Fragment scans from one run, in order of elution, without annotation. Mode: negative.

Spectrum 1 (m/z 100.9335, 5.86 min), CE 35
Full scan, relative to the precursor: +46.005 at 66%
72.619 (10000)  56.325 (7627)  55.626 (7153)  57.735 (6455)

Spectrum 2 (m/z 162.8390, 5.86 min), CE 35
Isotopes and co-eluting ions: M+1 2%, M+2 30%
162.838 (10000)  94.924 (858)  75.088 (689)

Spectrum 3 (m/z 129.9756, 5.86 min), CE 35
61.988 (10000)  88.040 (2686)  71.463 (628)  66.163 (607)  68.398 (604)
60.184 (576)  63.856 (576)  118.193 (576)  55.741 (531)  62.433 (528)

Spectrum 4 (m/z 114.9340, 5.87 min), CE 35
114.933 (10000)  97.931 (9043)  70.335 (749)  91.758 (701)  57.617 (674)
51.105 (601)  94.161 (591)  105.207 (585)  71.778 (551)

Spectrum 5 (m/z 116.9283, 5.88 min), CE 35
116.928 (10000)  99.925 (8838)  100.925 (280)

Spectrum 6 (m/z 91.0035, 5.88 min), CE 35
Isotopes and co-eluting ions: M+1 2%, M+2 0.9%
89.007 (10000)  83.792 (9795)  74.034 (8789)  65.990 (8750)  52.414 (8740)
86.776 (8618)

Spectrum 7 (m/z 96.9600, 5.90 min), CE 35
78.958 (10000)  96.959 (5151)  79.957 (1650)

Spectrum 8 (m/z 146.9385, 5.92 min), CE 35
61.988 (10000)  102.931 (1548)  102.948 (742)  89.024 (496)  88.872 (292)
61.010 (291)  81.082 (274)

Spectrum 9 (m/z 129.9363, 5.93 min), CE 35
61.988 (10000)  88.040 (1633)  99.850 (558)  111.971 (517)  99.960 (458)

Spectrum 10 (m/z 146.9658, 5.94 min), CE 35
61.988 (10000)  102.931 (1493)  102.948 (1017)  146.965 (692)  100.933 (536)
102.937 (511)  100.925 (451)  123.943 (314)  94.964 (258)

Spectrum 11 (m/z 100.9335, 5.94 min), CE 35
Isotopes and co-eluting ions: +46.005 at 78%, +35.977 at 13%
58.573 (10000)  52.465 (9246)  50.272 (7939)  84.831 (7872)

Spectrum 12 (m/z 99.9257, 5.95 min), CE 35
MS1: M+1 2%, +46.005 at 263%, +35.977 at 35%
99.925 (10000)  96.634 (1201)  54.951 (1178)  86.289 (1161)  92.467 (1145)
78.793 (1144)  79.146 (1133)  54.299 (1078)  53.445 (1046)

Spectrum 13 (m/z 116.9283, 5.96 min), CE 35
116.928 (10000)  99.925 (9966)  100.925 (275)

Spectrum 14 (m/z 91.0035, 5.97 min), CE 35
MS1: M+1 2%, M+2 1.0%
66.017 (10000)  68.748 (8331)  86.847 (6987)

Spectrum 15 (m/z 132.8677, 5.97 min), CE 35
132.867 (10000)  115.920 (5859)  100.933 (3633)  99.925 (1082)  102.931 (1056)
96.969 (608)  78.958 (499)  89.950 (268)  127.996 (260)  72.107 (236)

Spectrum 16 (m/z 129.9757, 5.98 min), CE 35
61.988 (10000)  88.040 (2673)  105.134 (634)  101.063 (611)

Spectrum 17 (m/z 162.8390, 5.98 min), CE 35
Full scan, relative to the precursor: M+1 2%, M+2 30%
162.838 (10000)  118.926 (673)  158.156 (460)  134.888 (453)

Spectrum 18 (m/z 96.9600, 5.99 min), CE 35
78.958 (10000)  96.959 (4971)  79.957 (1896)

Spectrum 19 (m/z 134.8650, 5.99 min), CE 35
134.865 (10000)  92.025 (1628)  99.925 (905)  89.024 (300)  102.931 (293)

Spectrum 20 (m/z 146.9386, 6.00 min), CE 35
61.988 (10000)  102.931 (1092)  102.948 (812)  100.933 (462)  89.024 (398)

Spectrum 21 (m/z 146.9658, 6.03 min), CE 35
61.988 (10000)  102.931 (1367)  146.965 (561)  102.948 (544)  89.024 (457)
100.933 (331)  102.937 (298)  54.905 (270)  98.117 (264)  100.925 (260)

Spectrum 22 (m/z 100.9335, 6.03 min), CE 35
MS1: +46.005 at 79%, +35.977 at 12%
54.247 (10000)  70.863 (9717)  100.933 (8799)  62.270 (8540)  79.405 (8174)
90.977 (8096)  83.813 (8027)  60.242 (7520)

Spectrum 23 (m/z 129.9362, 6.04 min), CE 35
61.988 (10000)  88.040 (1244)  56.420 (589)  95.727 (567)  72.118 (563)
67.774 (556)  69.079 (549)  85.824 (544)  95.831 (535)  62.249 (529)

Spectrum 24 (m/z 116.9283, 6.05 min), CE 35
116.928 (10000)  99.925 (9790)  100.925 (305)

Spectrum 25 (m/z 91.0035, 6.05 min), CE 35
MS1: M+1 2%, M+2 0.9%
72.826 (10000)  59.963 (8511)  79.819 (7949)  62.967 (7305)  84.374 (7197)
84.367 (6992)  77.555 (6978)  65.243 (6929)  63.549 (6870)

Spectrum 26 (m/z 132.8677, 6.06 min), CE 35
132.867 (10000)  115.920 (5493)  100.933 (2961)  102.931 (1059)  99.925 (717)
78.958 (583)  96.969 (381)  61.021 (237)  73.993 (208)

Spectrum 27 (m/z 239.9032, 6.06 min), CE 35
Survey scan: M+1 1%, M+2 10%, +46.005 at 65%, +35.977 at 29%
151.922 (10000)  167.917 (8740)  149.907 (4255)  74.060 (3801)

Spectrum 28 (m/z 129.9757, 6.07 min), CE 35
61.988 (10000)  88.040 (1583)  85.937 (483)

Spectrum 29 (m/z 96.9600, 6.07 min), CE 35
78.958 (10000)  96.959 (5249)  79.957 (1675)

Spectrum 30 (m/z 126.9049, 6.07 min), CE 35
126.904 (10000)  72.094 (1179)  69.077 (889)  83.974 (861)  51.918 (859)

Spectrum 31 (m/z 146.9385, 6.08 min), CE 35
61.988 (10000)  102.931 (1379)  102.948 (793)  89.024 (523)  100.925 (352)
100.933 (347)  53.944 (334)  143.899 (245)

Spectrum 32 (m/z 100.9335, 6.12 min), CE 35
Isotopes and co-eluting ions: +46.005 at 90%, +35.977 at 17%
78.755 (10000)  67.390 (9092)  78.954 (8706)  81.743 (8232)  78.700 (8218)
74.342 (8198)  79.524 (7891)  60.323 (7822)  71.985 (7749)  50.352 (7642)

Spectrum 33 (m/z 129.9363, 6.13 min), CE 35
61.988 (10000)  88.040 (1554)  94.903 (600)  96.135 (498)  55.922 (493)

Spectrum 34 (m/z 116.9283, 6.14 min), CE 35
99.925 (10000)  116.928 (9741)  100.925 (260)

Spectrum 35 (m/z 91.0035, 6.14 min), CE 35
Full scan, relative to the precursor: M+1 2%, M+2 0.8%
67.662 (10000)  54.491 (8955)  57.655 (8594)  77.432 (8545)  59.773 (8042)
64.143 (7881)

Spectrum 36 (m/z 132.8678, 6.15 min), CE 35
132.867 (10000)  115.920 (7007)  100.933 (4028)  99.925 (1078)  102.931 (980)
78.958 (671)  96.969 (609)  102.937 (450)  83.054 (293)  99.131 (240)

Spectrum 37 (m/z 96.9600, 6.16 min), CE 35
78.958 (10000)  96.959 (5107)  79.957 (1754)

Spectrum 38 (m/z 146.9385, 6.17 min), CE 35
61.988 (10000)  102.931 (1355)  102.948 (368)  100.925 (300)  100.933 (247)

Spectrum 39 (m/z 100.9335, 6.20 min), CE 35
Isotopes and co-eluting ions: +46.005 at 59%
83.930 (10000)  54.253 (9082)  53.168 (8813)  94.281 (8726)  70.499 (8413)
51.310 (7998)  70.945 (7866)  95.487 (7793)  69.710 (7769)  63.243 (7627)

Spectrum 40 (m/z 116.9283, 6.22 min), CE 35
116.928 (10000)  99.925 (8550)  100.925 (306)

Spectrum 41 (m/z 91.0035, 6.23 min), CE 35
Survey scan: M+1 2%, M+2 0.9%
82.619 (10000)  86.549 (9731)  74.427 (9385)  74.616 (9258)  59.176 (8882)

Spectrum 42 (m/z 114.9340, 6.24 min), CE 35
114.933 (10000)  97.931 (8618)  54.370 (993)  52.384 (920)  63.591 (806)
93.285 (758)  52.410 (729)  71.299 (727)  83.125 (721)  105.924 (704)

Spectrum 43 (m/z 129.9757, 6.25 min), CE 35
61.988 (10000)  88.040 (2139)  121.949 (824)  61.082 (699)  54.967 (670)

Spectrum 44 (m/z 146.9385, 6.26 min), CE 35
61.988 (10000)  102.931 (2352)  102.948 (849)  89.024 (624)  143.883 (462)
100.925 (453)  50.936 (433)  94.907 (426)  85.070 (398)  90.114 (385)

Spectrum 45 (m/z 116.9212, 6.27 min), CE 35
99.925 (10000)  73.029 (295)  100.925 (202)

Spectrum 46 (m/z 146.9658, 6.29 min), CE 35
61.988 (10000)  102.948 (1653)  102.931 (1495)  146.965 (889)  89.024 (804)
100.925 (571)  82.092 (470)  136.971 (462)  118.965 (450)  128.837 (442)

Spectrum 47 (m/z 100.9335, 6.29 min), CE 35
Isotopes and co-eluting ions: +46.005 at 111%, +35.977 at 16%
62.273 (10000)  98.095 (9282)  74.465 (9277)

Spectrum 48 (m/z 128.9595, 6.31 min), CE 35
98.938 (10000)  85.029 (1515)  95.055 (1183)  79.094 (1148)

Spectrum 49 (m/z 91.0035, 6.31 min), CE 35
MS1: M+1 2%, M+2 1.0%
64.317 (10000)  52.497 (9448)  84.647 (9241)  86.638 (8650)  54.819 (8367)
70.063 (8198)

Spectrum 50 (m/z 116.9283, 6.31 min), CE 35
116.928 (10000)  99.925 (7915)  100.925 (250)  73.029 (208)

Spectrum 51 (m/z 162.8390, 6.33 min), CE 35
162.838 (10000)  67.935 (851)  86.070 (846)  50.964 (831)

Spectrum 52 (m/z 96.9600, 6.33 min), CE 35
78.958 (10000)  96.959 (4744)  79.957 (1636)

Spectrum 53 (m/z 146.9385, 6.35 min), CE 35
61.988 (10000)  102.948 (1803)  102.931 (1746)  101.933 (578)  65.974 (464)
101.923 (463)

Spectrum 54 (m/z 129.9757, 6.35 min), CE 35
61.988 (10000)  88.040 (2520)  78.968 (718)  97.902 (647)

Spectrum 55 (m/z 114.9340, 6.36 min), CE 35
114.933 (10000)  97.931 (8628)  70.059 (903)

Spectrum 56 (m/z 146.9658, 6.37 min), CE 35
61.988 (10000)  102.931 (2402)  102.948 (975)  100.925 (566)  146.965 (486)
102.937 (453)  62.083 (427)  89.024 (411)

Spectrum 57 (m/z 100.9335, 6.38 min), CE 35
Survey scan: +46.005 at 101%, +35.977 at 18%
51.763 (10000)  64.022 (9978)  94.039 (9396)  86.204 (9261)  50.211 (8571)
76.859 (8463)  57.234 (8436)  76.833 (8225)  58.338 (7934)

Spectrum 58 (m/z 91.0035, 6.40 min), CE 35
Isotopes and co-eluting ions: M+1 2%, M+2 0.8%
72.561 (10000)  89.296 (9738)  65.308 (8600)

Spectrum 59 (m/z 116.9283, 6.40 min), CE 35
116.928 (10000)  99.925 (7925)  73.029 (224)  100.925 (202)

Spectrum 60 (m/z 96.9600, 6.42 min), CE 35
78.958 (10000)  96.959 (5283)  79.957 (1805)

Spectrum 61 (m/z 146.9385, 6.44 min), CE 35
61.988 (10000)  102.931 (2101)  102.948 (698)  102.937 (578)  100.925 (533)
83.947 (498)  82.891 (491)  96.074 (446)  139.817 (423)  58.002 (372)

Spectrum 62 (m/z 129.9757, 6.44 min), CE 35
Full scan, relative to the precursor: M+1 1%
61.988 (10000)  88.040 (2646)  98.090 (722)  50.986 (687)

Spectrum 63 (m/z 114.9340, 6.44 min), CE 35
114.933 (10000)  97.931 (7778)  63.297 (876)  54.399 (853)  91.083 (853)
87.165 (843)  52.410 (802)  68.437 (752)  87.394 (750)  67.278 (736)

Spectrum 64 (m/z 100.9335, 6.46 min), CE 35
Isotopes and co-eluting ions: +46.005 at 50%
66.280 (10000)  50.651 (9890)  59.733 (8918)

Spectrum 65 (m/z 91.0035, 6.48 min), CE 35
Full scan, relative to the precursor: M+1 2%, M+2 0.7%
83.694 (10000)  77.979 (9953)  56.203 (7855)  55.683 (7645)

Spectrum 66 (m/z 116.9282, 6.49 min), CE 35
116.928 (10000)  99.925 (8535)  73.029 (261)  100.925 (245)

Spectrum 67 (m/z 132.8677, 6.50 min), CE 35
115.920 (10000)  132.867 (7842)  100.933 (5288)  102.931 (1569)  99.925 (1422)
96.969 (753)  78.958 (736)  75.008 (486)  130.925 (464)

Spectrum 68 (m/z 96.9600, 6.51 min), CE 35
78.958 (10000)  96.959 (5044)  79.957 (1600)

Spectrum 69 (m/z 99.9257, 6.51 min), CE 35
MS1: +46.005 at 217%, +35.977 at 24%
99.925 (10000)  71.964 (1332)  78.906 (1212)  94.536 (1141)  52.333 (1113)

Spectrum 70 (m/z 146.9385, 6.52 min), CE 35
61.988 (10000)  102.931 (2195)  102.948 (665)  122.925 (504)  89.024 (496)
57.942 (474)  118.966 (463)

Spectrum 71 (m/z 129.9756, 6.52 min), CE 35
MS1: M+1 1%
61.988 (10000)  88.040 (2325)  100.039 (930)  52.893 (776)

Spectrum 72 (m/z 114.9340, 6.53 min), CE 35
114.933 (10000)  97.931 (7935)  77.962 (768)  71.050 (649)

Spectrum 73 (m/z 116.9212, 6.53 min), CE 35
99.925 (10000)  73.029 (359)  100.925 (302)

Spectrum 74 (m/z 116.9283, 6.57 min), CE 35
116.928 (10000)  99.925 (7852)  100.925 (305)  73.029 (223)

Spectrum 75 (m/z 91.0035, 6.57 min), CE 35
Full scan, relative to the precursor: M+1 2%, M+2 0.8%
86.489 (10000)  61.255 (9265)  57.840 (8907)  58.957 (8508)

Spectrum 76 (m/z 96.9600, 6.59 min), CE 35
78.958 (10000)  96.959 (5288)  79.957 (1626)

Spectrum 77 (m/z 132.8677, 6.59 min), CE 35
115.920 (10000)  132.867 (7808)  100.933 (4602)  102.931 (1522)  96.969 (1071)
99.925 (839)  78.958 (550)  102.937 (463)  117.983 (369)  51.049 (350)

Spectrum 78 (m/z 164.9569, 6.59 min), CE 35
96.969 (10000)  78.958 (8481)  96.959 (6606)  136.931 (3254)  120.907 (1504)
108.937 (1125)  60.997 (393)  76.964 (362)  50.067 (349)  87.960 (334)

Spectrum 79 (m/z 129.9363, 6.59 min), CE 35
61.988 (10000)  88.039 (2169)  91.053 (698)  87.064 (690)  114.030 (659)
52.906 (589)

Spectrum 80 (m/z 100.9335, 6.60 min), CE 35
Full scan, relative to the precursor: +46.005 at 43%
100.933 (10000)  52.284 (5944)  53.651 (5358)  85.537 (5202)

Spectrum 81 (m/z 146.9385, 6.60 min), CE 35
61.988 (10000)  102.931 (1776)  100.932 (511)  100.925 (405)  102.937 (395)
102.948 (354)  89.024 (301)  125.889 (289)  108.848 (284)  126.046 (270)

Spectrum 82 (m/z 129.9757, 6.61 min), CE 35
61.988 (10000)  88.040 (1744)  78.985 (695)  124.943 (604)  61.941 (588)
58.900 (568)  73.012 (558)  54.045 (541)

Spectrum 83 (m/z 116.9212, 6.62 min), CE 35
99.925 (10000)  100.925 (346)

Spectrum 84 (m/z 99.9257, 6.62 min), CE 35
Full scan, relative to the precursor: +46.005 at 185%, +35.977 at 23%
99.925 (10000)  93.541 (821)  62.405 (796)  82.946 (743)  61.857 (740)
50.049 (704)

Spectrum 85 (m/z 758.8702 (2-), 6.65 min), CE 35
758.865 (10000)  128.034 (6963)  256.129 (3179)  145.097 (1774)  212.139 (1711)
663.326 (1299)  173.465 (841)  634.813 (604)  127.050 (578)  749.861 (526)

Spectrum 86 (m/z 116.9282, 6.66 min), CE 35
116.928 (10000)  99.925 (8262)  100.925 (348)

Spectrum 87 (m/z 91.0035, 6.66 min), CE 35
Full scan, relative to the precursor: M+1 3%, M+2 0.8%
64.192 (10000)  81.558 (9199)  79.891 (8887)  60.918 (8770)  54.934 (8623)

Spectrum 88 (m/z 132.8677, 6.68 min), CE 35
115.920 (10000)  132.867 (7031)  100.933 (5332)  102.931 (1750)  99.925 (1458)
96.969 (883)  78.958 (503)  102.937 (387)  65.046 (343)  59.020 (320)

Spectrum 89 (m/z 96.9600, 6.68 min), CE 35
78.958 (10000)  96.959 (5352)  79.957 (1814)

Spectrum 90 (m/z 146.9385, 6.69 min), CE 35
61.988 (10000)  102.931 (1578)  100.925 (476)  89.024 (450)  102.948 (322)
82.015 (265)

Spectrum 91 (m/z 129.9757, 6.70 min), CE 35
61.988 (10000)  88.040 (1271)  97.930 (604)  123.049 (572)  94.033 (543)
53.052 (456)

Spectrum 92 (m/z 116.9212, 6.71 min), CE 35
99.925 (10000)  100.925 (309)

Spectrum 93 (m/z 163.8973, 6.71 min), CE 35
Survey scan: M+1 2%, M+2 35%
119.907 (10000)  148.808 (547)  83.930 (388)  148.817 (366)  51.919 (299)
68.983 (278)

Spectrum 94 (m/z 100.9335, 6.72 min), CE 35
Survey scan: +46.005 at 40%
100.933 (10000)  61.043 (9901)

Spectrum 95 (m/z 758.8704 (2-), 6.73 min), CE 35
758.865 (10000)  128.035 (6182)  256.129 (3618)  145.097 (1851)  212.139 (1715)
663.326 (1290)  734.854 (658)  127.051 (617)  173.468 (531)  124.040 (493)

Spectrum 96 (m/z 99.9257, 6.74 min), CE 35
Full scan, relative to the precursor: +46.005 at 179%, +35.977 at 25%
99.925 (10000)  63.376 (1180)  60.947 (862)  77.572 (826)

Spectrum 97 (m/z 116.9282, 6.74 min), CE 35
116.928 (10000)  99.925 (8867)  100.925 (331)

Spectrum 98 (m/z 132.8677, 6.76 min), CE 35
115.920 (10000)  132.867 (6953)  100.933 (5688)  102.931 (1720)  99.925 (1344)
100.925 (813)  78.958 (625)  96.969 (499)  115.003 (370)  99.912 (282)

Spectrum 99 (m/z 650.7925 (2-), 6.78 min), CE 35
650.788 (10000)  128.034 (2372)  641.783 (2161)  115.050 (2133)  256.129 (1255)
145.097 (719)  181.097 (717)  212.139 (677)  339.165 (574)  145.061 (560)

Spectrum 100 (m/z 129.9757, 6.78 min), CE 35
61.988 (10000)  88.040 (1892)  99.916 (593)  112.903 (529)  116.021 (513)

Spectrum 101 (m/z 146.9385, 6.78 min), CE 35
61.988 (10000)  102.931 (1521)  102.948 (565)  102.937 (491)  100.925 (484)
100.933 (319)  52.016 (244)  52.050 (229)

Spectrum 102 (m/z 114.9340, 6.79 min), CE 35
97.931 (10000)  114.933 (9634)  56.604 (796)  112.668 (733)  79.467 (681)
56.328 (654)  69.696 (641)  76.859 (637)  55.046 (637)  58.429 (625)

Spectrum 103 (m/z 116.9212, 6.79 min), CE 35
99.925 (10000)  100.925 (299)

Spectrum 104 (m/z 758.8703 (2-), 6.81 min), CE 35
758.862 (10000)  128.035 (8179)  256.129 (4885)  145.097 (2947)  663.325 (1812)
173.472 (1760)  212.139 (1476)  173.463 (1469)  127.050 (927)  138.623 (745)

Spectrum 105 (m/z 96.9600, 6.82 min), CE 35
78.958 (10000)  96.959 (5181)  79.957 (1892)

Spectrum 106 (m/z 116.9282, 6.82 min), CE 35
116.928 (10000)  99.925 (9487)  100.925 (396)

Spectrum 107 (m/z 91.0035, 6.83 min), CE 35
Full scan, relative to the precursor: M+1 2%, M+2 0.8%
50.520 (10000)  50.587 (7510)  79.700 (6602)

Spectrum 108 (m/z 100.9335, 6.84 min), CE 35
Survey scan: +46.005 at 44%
72.714 (10000)  87.904 (9345)  66.480 (9219)  55.430 (8613)  85.888 (8240)

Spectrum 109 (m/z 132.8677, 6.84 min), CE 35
115.920 (10000)  132.867 (6562)  100.933 (5601)  102.931 (1716)  99.925 (1249)
96.969 (520)  102.937 (444)  102.101 (317)  78.958 (267)  104.093 (260)

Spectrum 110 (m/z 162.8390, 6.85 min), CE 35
162.838 (10000)  93.992 (1392)  61.988 (1390)

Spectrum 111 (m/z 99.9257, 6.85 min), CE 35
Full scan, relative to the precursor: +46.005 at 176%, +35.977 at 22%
99.925 (10000)  69.341 (867)  62.836 (861)  58.336 (833)  79.264 (809)
82.318 (798)  56.667 (797)  74.520 (796)  72.060 (795)  64.117 (787)

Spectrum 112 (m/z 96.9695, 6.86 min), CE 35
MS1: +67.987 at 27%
78.958 (10000)  79.957 (1614)  96.969 (1130)

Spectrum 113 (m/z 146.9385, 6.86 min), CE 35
61.988 (10000)  102.931 (1854)  100.933 (503)  102.948 (412)  89.024 (394)

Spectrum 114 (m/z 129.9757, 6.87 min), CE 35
61.988 (10000)  88.040 (1595)  97.931 (674)  63.966 (482)  92.895 (459)
116.965 (446)

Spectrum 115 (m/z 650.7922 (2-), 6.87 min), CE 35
650.789 (10000)  641.783 (3789)  115.050 (3271)  128.034 (2500)  173.468 (1869)
256.129 (1694)  174.955 (1348)  604.804 (1029)  212.140 (967)  145.097 (885)

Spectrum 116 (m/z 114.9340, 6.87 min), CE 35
114.933 (10000)  97.931 (8027)  77.089 (704)  62.705 (650)  51.581 (630)
70.280 (575)

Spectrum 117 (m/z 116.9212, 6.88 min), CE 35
99.925 (10000)  100.925 (320)

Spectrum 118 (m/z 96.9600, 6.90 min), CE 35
78.958 (10000)  96.959 (4924)  79.957 (1929)

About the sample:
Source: Homo sapiens
MS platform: Thermo Fusion Tribrid Orbitrap
Preparation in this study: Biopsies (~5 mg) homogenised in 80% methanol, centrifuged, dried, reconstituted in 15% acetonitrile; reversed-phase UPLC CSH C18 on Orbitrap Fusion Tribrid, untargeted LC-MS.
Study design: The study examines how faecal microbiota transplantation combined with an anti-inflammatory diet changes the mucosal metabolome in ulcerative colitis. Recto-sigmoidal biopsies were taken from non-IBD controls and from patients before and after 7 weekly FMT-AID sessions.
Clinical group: non-IBD control
Material: colon biopsy
Treatment: none (non-IBD control)
Sample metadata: factor: Control
Data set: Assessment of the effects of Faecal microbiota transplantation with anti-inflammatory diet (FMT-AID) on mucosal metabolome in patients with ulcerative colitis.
